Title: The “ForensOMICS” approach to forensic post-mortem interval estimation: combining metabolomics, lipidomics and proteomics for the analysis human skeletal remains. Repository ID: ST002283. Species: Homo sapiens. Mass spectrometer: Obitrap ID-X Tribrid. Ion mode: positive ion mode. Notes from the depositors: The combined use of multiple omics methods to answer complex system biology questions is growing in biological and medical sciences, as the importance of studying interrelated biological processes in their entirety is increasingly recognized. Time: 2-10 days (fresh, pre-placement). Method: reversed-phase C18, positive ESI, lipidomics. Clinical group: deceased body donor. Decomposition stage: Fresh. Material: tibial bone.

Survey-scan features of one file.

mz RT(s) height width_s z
926.7989 581 4.3e6 7 1
958.8046 581 4.3e6 15 1
952.8157 582 1.1e7 13 1
860.7326 585 1.4e7 19 1
826.7123 585 8.8e6 11 -
887.7509 585 4.7e6 17 -
832.7022 586 1.0e7 19 1
886.7484 587 7.8e6 16 -
640.5877 587 4.6e6 5 1
698.6083 591 7.0e6 6 1
726.6397 591 4.2e6 6 1
858.7178 591 7.2e6 11 1
794.6865 591 4.1e6 7 -
852.7279 592 3.4e7 15 1
656.5827 592 5.8e6 4 1
857.6836 592 3.9e6 13 -
648.6290 593 3.2e7 5 1
630.6185 593 9.5e6 5 1
606.6178 595 3.7e6 5 1
604.6029 596 6.4e6 4 1
622.6134 596 1.7e7 4 1
982.8274 597 1.1e7 13 1
810.7173 597 4.6e6 14 1
878.7437 597 8.7e7 12 1
836.7326 597 2.4e7 15 1
883.6990 597 6.6e6 12 1
1008.8433 597 5.6e6 12 1
904.7597 599 9.4e7 14 1
801.6966 599 4.1e6 10 1
909.7146 600 6.5e6 15 -
768.6711 600 4.3e6 6 1
794.6867 600 8.8e6 9 -
827.7126 603 8.8e6 18 1
862.7484 604 4.8e7 18 1
966.8329 604 2.7e7 12 1
940.8166 604 3.7e6 10 -
930.7753 604 4.4e7 13 1
834.7180 604 1.7e7 16 1
808.7025 604 6.0e6 14 1
795.6902 604 4.9e6 10 -
971.7880 604 4.3e6 15 -
932.7896 605 5.8e7 15 1
992.8486 605 1.6e7 15 1
912.7339 605 4.6e6 13 1
910.7182 605 3.8e6 15 -
960.8211 607 1.3e7 14 1
937.7453 607 5.9e6 13 -
888.7643 609 5.0e7 15 1
958.8064 609 9.1e6 14 1
892.7602 609 5.5e6 9 1
843.7072 610 1.1e7 7 1
869.7215 611 9.6e6 21 -
942.8108 611 4.3e6 12 1
893.7191 611 3.8e6 14 1
914.7798 613 2.2e7 16 1
636.6292 613 7.9e6 4 1
854.7427 617 1.8e7 11 -
883.7725 617 6.7e6 12 -
876.7642 617 4.3e6 14 1
885.7149 618 8.0e6 12 -
880.7597 620 1.0e8 11 1
860.7336 620 2.5e7 20 1
870.7252 620 5.5e6 21 -
886.7490 621 2.5e7 13 1
912.7320 622 5.8e6 14 -
906.7751 624 2.0e8 10 1
934.8031 624 5.5e7 13 -
960.8218 624 1.7e7 11 1
911.7302 624 1.4e7 11 -
838.7481 624 1.1e7 16 1
912.7671 624 7.8e6 4 1
1168.8494 624 3.8e6 6 1
684.6139 625 7.8e6 5 1
932.7905 627 9.4e7 12 1
864.7639 627 6.6e7 13 1
829.7278 627 8.6e6 9 1
937.7457 627 7.2e6 11 1
1124.8236 627 4.7e6 34 -
1080.7971 627 4.6e6 3 -
710.6299 628 8.2e6 9 1
699.5956 628 6.9e6 5 1
650.6446 629 2.5e7 5 1
632.6339 629 7.9e6 5 1
855.7431 630 1.9e7 9 1
840.7279 630 9.4e6 5 1
866.7399 630 4.4e6 5 -
890.7795 631 1.2e8 14 1
736.6451 631 1.1e7 8 1
894.7760 631 5.7e6 9 1
867.7472 631 4.2e6 6 -
868.7573 631 4.2e6 6 1
895.7346 631 8.1e6 19 1
367.3367 631 4.6e6 6 1
369.3524 631 3.8e6 6 1
862.7488 633 4.0e7 14 1
762.6606 634 6.2e6 8 1
845.7224 634 4.5e6 10 1
916.7951 634 6.3e7 14 1
836.7331 634 1.9e7 9 1
944.8258 634 1.1e7 14 1
921.7496 634 4.0e6 14 -
871.7378 638 1.8e7 9 1
893.7194 638 5.4e6 17 -
663.5714 639 5.2e6 5 1
908.7907 644 1.2e8 10 1
934.8062 644 7.8e7 10 1
888.7645 644 5.4e7 20 1
882.7740 644 1.8e7 12 1
962.8371 644 1.4e7 13 1
913.7459 644 1.0e7 12 -
904.7953 644 4.1e6 12 -
939.7617 646 7.0e6 12 -
914.7801 648 2.7e7 9 1
940.7654 648 4.6e6 12 -
884.7802 648 4.6e6 11 -
942.8109 648 8.8e6 16 1
892.7953 654 8.0e7 15 1
918.8109 654 7.4e7 12 1
946.8420 654 2.0e7 9 1
897.7516 654 1.1e7 24 1
866.7780 654 1.1e7 22 1
857.7589 654 8.7e6 12 1
923.7660 654 7.9e6 9 1
712.6451 657 1.5e7 5 1
738.6608 657 3.8e7 6 1
868.7594 657 1.6e7 5 1
766.6883 657 1.1e7 8 1
896.7889 658 5.8e6 5 1
764.6762 660 3.4e7 9 1
944.8269 660 1.4e7 24 -
894.7736 660 7.1e6 4 1
793.7097 660 4.7e6 9 1
921.7511 660 4.7e6 22 -
922.8074 660 3.9e6 5 1
838.7488 662 5.8e6 6 1
890.7801 662 4.7e7 17 1
864.7644 662 3.5e7 6 1
790.6918 662 2.6e7 7 1
869.7196 662 4.8e6 7 1
818.7208 663 6.9e6 10 1
816.7075 666 1.6e7 7 1
895.7352 666 7.0e6 20 1
945.8303 668 8.4e6 24 -
844.7371 668 6.9e6 7 1
842.7226 668 5.9e6 9 1
964.8526 668 4.4e6 11 -
936.8220 669 1.0e7 13 1
910.8060 669 3.9e6 12 1
948.8572 676 4.1e6 15 -
794.7181 686 4.5e7 6 1
740.6764 686 3.4e7 5 1
884.7331 686 8.3e6 7 1
771.6469 686 7.2e6 6 1
910.7487 686 5.7e6 7 1
766.6917 687 1.1e8 5 1
822.7442 687 5.7e6 8 1
797.6626 688 7.7e6 9 1
792.7073 689 1.3e8 7 1
892.7956 689 4.5e7 6 1
820.7345 689 3.8e7 9 1
918.8114 689 2.9e7 7 1
920.8243 689 1.9e7 7 1
897.7511 689 6.0e6 7 1
947.8459 689 5.8e6 9 -
866.7797 689 5.3e6 6 1
818.7229 691 1.3e8 7 1
824.6816 691 4.7e6 8 1
846.7512 692 3.9e7 8 1
823.6783 692 9.9e6 8 -
844.7381 693 7.2e7 6 1
872.7672 695 2.4e7 8 1
849.6934 695 6.6e6 9 1
870.7537 697 4.1e7 8 1
898.7834 697 1.7e7 8 1
875.7091 697 5.7e6 8 1
924.7940 700 6.4e6 11 1
896.7693 701 1.5e7 7 1
780.7072 702 6.0e6 5 1
806.7228 703 1.2e7 7 1
834.7517 703 6.4e6 7 1
833.7416 704 5.4e6 7 -
886.7486 706 1.0e7 5 1
832.7384 706 1.0e7 7 -
914.7781 706 6.1e6 5 1
912.7644 706 5.3e6 5 1
860.7684 706 4.9e6 7 1
571.9307 707 5.8e6 53 -
858.7538 707 5.4e6 6 1
527.4031 707 4.7e6 66 -
549.9178 707 4.3e6 27 2
922.7848 713 4.6e6 5 1
820.7387 716 3.6e8 6 1
794.7231 716 1.7e8 5 1
849.7693 716 3.0e7 8 1
768.7076 716 2.0e7 5 1
825.6939 716 1.3e7 7 1
799.6785 716 7.0e6 6 1
846.7538 719 3.8e8 7 1
851.7090 719 1.3e7 9 1
875.7862 719 2.7e7 9 1
872.7696 722 2.0e8 9 1
898.7853 724 9.5e7 6 1
877.7248 724 1.2e7 9 1
926.8162 726 2.1e7 6 1
903.7406 726 7.4e6 7 1
846.7544 730 6.4e7 2 1
820.7391 730 4.1e7 2 1
794.7234 730 1.4e7 2 1
892.7946 730 5.5e6 4 -
1124.8240 730 5.4e6 2 -
556.4422 730 5.2e6 2 -
918.8108 730 4.2e6 3 -
792.7078 730 3.8e6 4 -
834.7545 731 2.9e7 6 1
808.7390 731 1.2e7 5 1
862.7821 732 1.1e7 8 1
839.7094 732 4.8e6 7 1
860.7697 734 2.7e7 8 1
889.8036 734 5.3e6 7 -
865.7250 734 4.4e6 7 1
888.7994 735 9.1e6 7 -
886.7852 735 8.7e6 6 1
924.8004 738 7.1e6 8 1
846.7543 739 3.6e7 2 1
872.7699 739 3.0e7 2 1
820.7388 739 2.9e7 2 1
570.4579 739 1.6e7 2 1
526.4320 739 1.6e7 2 1
659.9836 739 1.6e7 18 2
898.7851 739 1.5e7 5 1
614.4842 739 1.5e7 2 1
637.9702 739 1.5e7 15 2
645.4660 739 1.3e7 9 1
571.4291 739 1.2e7 18 2
512.4162 739 1.1e7 2 1
794.7231 739 1.1e7 3 -
482.4060 739 1.1e7 2 1
658.5106 739 1.1e7 2 1
948.7192 739 1.1e7 2 1
992.7456 739 1.1e7 2 1
1036.7716 739 1.1e7 2 1
689.9939 739 1.0e7 9 -
860.6664 739 1.0e7 2 1
904.6927 739 1.0e7 2 1
1080.7979 739 9.8e6 2 1
556.4421 739 9.7e6 2 1
600.4686 739 9.6e6 2 1
702.5367 739 9.5e6 2 1
549.4163 739 9.0e6 19 2
579.4266 739 8.9e6 15 2
772.6145 739 8.8e6 2 1
1168.8500 739 8.7e6 2 1
816.6408 739 8.1e6 2 1
704.5110 739 7.9e6 15 -
1124.8241 739 7.9e6 2 1
644.4949 739 7.6e6 2 1
468.3902 739 7.5e6 2 1
836.0875 739 7.4e6 4 2
1008.7404 739 7.3e6 2 1
920.6879 739 7.2e6 2 1
557.4135 739 7.1e6 18 2
964.7142 739 7.0e6 2 1
1052.7664 739 6.8e6 2 1
778.0460 739 6.8e6 5 2
527.4032 739 6.8e6 18 2
832.6356 739 6.7e6 2 1
876.6614 739 6.7e6 2 1
800.0591 739 6.4e6 2 2
746.5630 739 6.4e6 2 -
728.5888 739 6.3e6 2 1
1096.7931 739 6.2e6 2 1
601.9414 739 6.1e6 9 2
438.3797 739 6.0e6 2 1
788.6096 739 5.8e6 2 1
1140.8190 739 5.8e6 2 1
822.0721 739 5.5e6 2 -
684.5623 739 5.5e6 2 1
744.5838 739 5.3e6 2 1
688.5209 739 5.2e6 2 -
616.4585 739 5.1e6 15 -
880.1136 739 4.8e6 2 2
535.4006 739 4.5e6 20 2
505.3906 739 4.4e6 18 2
1184.8446 739 4.4e6 2 1
700.5573 739 4.3e6 2 1
540.4476 739 4.3e6 2 1
668.4825 739 4.1e6 9 -
756.5344 739 4.1e6 2 -
843.5834 739 4.1e6 2 2
640.5362 739 4.0e6 2 1
790.5890 739 4.0e6 2 -
858.6021 739 3.8e6 2 -
808.7388 739 3.8e6 2 -
424.3643 739 3.7e6 2 1
926.8127 740 4.3e6 7 -
877.7992 744 3.1e7 10 1
853.7247 745 1.4e7 8 1
827.7099 745 4.5e6 7 1
848.7696 746 4.9e8 6 1
822.7543 746 1.7e8 6 1
796.7386 746 7.6e6 5 1
846.7538 747 5.4e6 3 -
1124.8232 747 5.1e6 3 1
1168.8493 747 4.5e6 3 1
879.6109 747 4.3e6 4 -
902.1261 747 3.8e6 2 -
872.7689 747 3.8e6 4 1
874.7851 748 4.3e8 8 1
900.8004 749 1.8e8 6 1
879.7402 750 1.6e7 10 1
930.8397 750 3.9e6 8 1
905.7559 751 6.2e6 8 1
928.8314 752 1.7e7 8 1
549.9178 754 4.6e6 21 -
846.7540 754 3.8e6 3 1
505.3905 755 4.2e6 21 -
926.8160 758 4.3e6 13 -
862.7853 760 5.5e7 5 1
888.8010 760 2.8e7 5 1
836.7698 760 2.1e7 5 1
890.8140 760 1.7e7 5 1
867.7405 760 7.5e6 6 1
916.8316 760 6.7e6 6 1
874.7853 763 1.2e7 2 1
848.7697 763 1.0e7 2 1
579.9283 765 4.6e6 22 -
535.4005 765 4.0e6 21 -
874.7855 771 5.6e6 2 1
848.7696 771 4.7e6 3 1
930.8473 773 1.8e7 11 1
902.8166 773 2.5e8 7 1
907.7717 773 7.8e6 12 -
876.8012 774 5.5e8 6 1
881.7563 774 1.7e7 10 1
850.7854 775 1.5e8 6 1
855.7410 775 4.7e6 8 1
929.8339 775 3.7e6 8 -
928.8315 777 5.4e6 8 -
932.8552 777 4.5e6 10 1
908.7753 778 5.1e6 13 1
864.8008 783 6.3e6 11 1
890.8163 788 1.3e7 10 1
918.8462 788 3.7e6 8 1
931.8507 800 6.0e6 6 -
930.8479 801 9.0e6 6 -
904.8324 803 8.8e7 5 1
878.8167 803 5.6e7 4 1
932.8621 803 1.6e7 5 1
909.7876 803 1.0e7 7 1
883.7719 803 6.3e6 6 1
876.7999 806 7.2e6 2 1
906.8473 831 4.4e6 5 1
876.8004 847 2.2e7 2 1
874.7850 847 8.1e6 3 1
848.7691 847 7.0e6 3 -
876.8006 858 1.1e7 2 1
902.8166 858 5.4e6 2 -
876.7999 868 1.1e7 4 1
902.8160 868 5.3e6 4 1
876.8004 891 1.9e7 3 1
902.8165 891 1.0e7 2 1
874.7851 891 5.2e6 2 1
850.7841 891 5.0e6 3 1
848.7689 891 4.7e6 4 1
876.8000 898 4.1e7 2 1
902.8162 898 2.0e7 2 1
874.7848 898 1.3e7 2 1
848.7687 898 1.3e7 2 1
850.7832 898 1.2e7 2 -
906.7732 898 9.4e6 3 1
1036.7710 898 9.1e6 2 1
858.0999 898 9.1e6 2 2
526.4315 898 8.8e6 2 1
1080.7974 898 8.5e6 2 1
992.7448 898 8.4e6 2 -
904.6924 898 8.3e6 2 -
614.4836 898 8.1e6 2 1
1168.8495 898 8.1e6 2 1
1124.8234 898 7.8e6 2 1
860.6660 898 7.6e6 2 -
890.7784 898 7.5e6 3 -
482.4056 898 7.5e6 2 1
658.5101 898 6.8e6 2 -
772.6145 898 6.7e6 2 1
556.4416 898 5.9e6 2 1
1052.7657 898 5.8e6 2 1
846.7534 898 5.8e6 3 -
702.5362 898 5.4e6 2 -
881.7571 898 5.4e6 3 -
1096.7922 898 5.1e6 2 1
512.4159 898 4.9e6 2 -
788.6092 898 4.7e6 2 -
600.4681 898 4.6e6 2 1
1140.8184 898 4.2e6 2 -
684.5620 898 4.1e6 2 -
644.4945 898 4.1e6 2 -
468.3900 898 3.8e6 2 1
1184.8447 898 3.7e6 2 1
949.7225 898 3.6e6 2 -
